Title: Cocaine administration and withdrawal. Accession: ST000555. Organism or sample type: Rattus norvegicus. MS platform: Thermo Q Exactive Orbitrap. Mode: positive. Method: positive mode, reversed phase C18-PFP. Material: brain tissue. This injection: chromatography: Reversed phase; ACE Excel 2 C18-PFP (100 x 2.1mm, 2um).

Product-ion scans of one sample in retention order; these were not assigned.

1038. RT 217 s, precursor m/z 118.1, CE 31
**Vs above 60% of base peak** 72.1

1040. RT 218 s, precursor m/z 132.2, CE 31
**Vs above 60% of base peak** 86.2

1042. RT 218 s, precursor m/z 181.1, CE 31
**Vs above 60% of base peak** 133.2 134.1
**S 25-60%** 149.0
**M 5-25%** 135.1 163.1
**W below 5%** 120.1 132.2 152.2 153.1 161.0 162.1 164.1

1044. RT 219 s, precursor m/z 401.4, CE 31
**Vs above 60% of base peak** 384.3 392.7
**W below 5%** 251.6 273.5 295.5 339.4

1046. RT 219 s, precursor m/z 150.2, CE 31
**Vs above 60% of base peak** 107.1 123.1 131.1 132.1
**S 25-60%** 133.1
**M 5-25%** 104.1 108.2 121.1 122.1 130.2 150.1
**W below 5%** 90.2 103.2 105.1 109.2 113.9 117.1 118.1 120.3 129.5 134.0 148.2

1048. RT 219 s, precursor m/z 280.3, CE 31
**Vs above 60% of base peak** 234.2
**M 5-25%** 207.3 235.2 236.2
**W below 5%** 204.9 219.2 263.2

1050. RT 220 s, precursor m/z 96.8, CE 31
**Vs above 60% of base peak** 55.1 69.1 79.0
**M 5-25%** 67.3
**W below 5%** 68.0

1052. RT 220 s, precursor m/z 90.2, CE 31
**Vs above 60% of base peak** 62.1 72.1
**S 25-60%** 61.4
**M 5-25%** 60.1
**W below 5%** 57.2 58.2 73.2 90.2

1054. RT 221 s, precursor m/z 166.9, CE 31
**Vs above 60% of base peak** 120.1 134.9
**S 25-60%** 149.1
**M 5-25%** 107.1 121.1 123.1 125.2 134.2 138.2 139.2 148.1 150.1
**W below 5%** 93.3 105.0 109.1 111.1 122.4 124.1 131.1 132.1 136.1 137.2 152.4 153.0

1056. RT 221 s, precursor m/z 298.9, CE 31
**Vs above 60% of base peak** 150.1
**W below 5%** 149.3 151.1 212.0 280.2

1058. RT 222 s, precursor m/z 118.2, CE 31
**Vs above 60% of base peak** 72.1

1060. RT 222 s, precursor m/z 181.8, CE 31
**Vs above 60% of base peak** 134.2
**S 25-60%** 133.1 135.1
**M 5-25%** 136.2
**W below 5%** 140.1 149.0 150.1 153.0 154.1 161.0 162.0 163.1 164.2

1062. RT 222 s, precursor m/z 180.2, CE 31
**Vs above 60% of base peak** 133.2 134.1 161.1
**S 25-60%** 163.1
**M 5-25%** 119.2 121.1 132.1 135.2 162.1
**W below 5%** 59.1 120.1 122.2 123.1 138.2 145.2 150.1 151.1 152.1 153.2

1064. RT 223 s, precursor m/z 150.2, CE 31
**Vs above 60% of base peak** 131.1 132.1
**M 5-25%** 122.2 123.1 130.1 133.1 150.1
**W below 5%** 121.2 129.3 148.4

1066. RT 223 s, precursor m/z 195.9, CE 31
**Vs above 60% of base peak** 163.9
**M 5-25%** 177.1 178.0 179.1
**W below 5%** 89.0 133.1 134.2 135.2 137.2 149.2 151.0 154.0 161.1 167.0 168.1 181.8

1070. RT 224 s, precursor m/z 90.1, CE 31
**Vs above 60% of base peak** 62.1 72.1
**S 25-60%** 61.4
**M 5-25%** 58.2
**W below 5%** 57.0 60.2 73.1 90.2

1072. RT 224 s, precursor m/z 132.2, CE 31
**Vs above 60% of base peak** 86.1

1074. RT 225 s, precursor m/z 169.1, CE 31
**Vs above 60% of base peak** 150.1 151.1
**M 5-25%** 136.9 141.2
**W below 5%** 107.2 109.1 123.1 125.1 140.3 152.1

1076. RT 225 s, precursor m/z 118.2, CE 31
**Vs above 60% of base peak** 72.1
**W below 5%** 100.0

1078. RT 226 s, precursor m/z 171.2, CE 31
**Vs above 60% of base peak** 89.1
**M 5-25%** 72.1
**W below 5%** 90.2 152.2 153.2

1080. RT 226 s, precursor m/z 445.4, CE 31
**Vs above 60% of base peak** 428.3
**S 25-60%** 436.7
**M 5-25%** 251.5 273.5 295.6
**W below 5%** 133.1 177.2 207.6 221.1 229.6 243.1 265.0 317.5 339.4 361.5 384.3 392.8 414.8 437.3

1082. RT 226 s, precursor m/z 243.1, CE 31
**Vs above 60% of base peak** 172.1 198.1 200.1
**S 25-60%** 225.9
**M 5-25%** 173.2 199.1 201.1 216.0 243.1
**W below 5%** 190.1 217.1 224.1 227.0

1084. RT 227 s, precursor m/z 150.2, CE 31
**Vs above 60% of base peak** 123.2 131.1 132.1
**S 25-60%** 121.0 122.1 133.1
**M 5-25%** 104.2 107.2 130.1 150.1
**W below 5%** 89.1 90.0 103.2 105.0 106.3 109.1 114.1 116.9 118.0 120.1 143.1 148.3

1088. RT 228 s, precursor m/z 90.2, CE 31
**Vs above 60% of base peak** 62.0 72.1
**M 5-25%** 61.0
**W below 5%** 57.1 74.4 90.1

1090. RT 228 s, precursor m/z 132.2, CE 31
**Vs above 60% of base peak** 86.2

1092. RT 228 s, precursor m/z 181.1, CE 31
**Vs above 60% of base peak** 134.1
**S 25-60%** 133.2
**M 5-25%** 135.1 149.0 163.1
**W below 5%** 132.3 136.2 138.1 152.1 160.9 162.0 164.1

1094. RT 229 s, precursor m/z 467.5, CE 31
**Vs above 60% of base peak** 450.3
**S 25-60%** 458.7
**M 5-25%** 229.6 251.5 273.7 295.5 317.5 414.8 436.9
**W below 5%** 133.2 177.0 207.6 221.2 243.1 265.1 339.4 361.4 405.4 406.1 428.2

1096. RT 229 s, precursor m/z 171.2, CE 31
**Vs above 60% of base peak** 89.1
**M 5-25%** 72.1 152.2 153.1
**W below 5%** 90.0 124.0 125.1 135.1 139.1

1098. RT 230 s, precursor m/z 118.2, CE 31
**Vs above 60% of base peak** 72.1
**W below 5%** 100.1

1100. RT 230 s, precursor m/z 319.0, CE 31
**Vs above 60% of base peak** 300.2
**S 25-60%** 272.2
**M 5-25%** 167.2 273.2 301.2
**W below 5%** 149.1 168.2 260.3 271.2 275.1 276.2 277.1 286.1 287.1 288.2 290.2 302.3 303.4
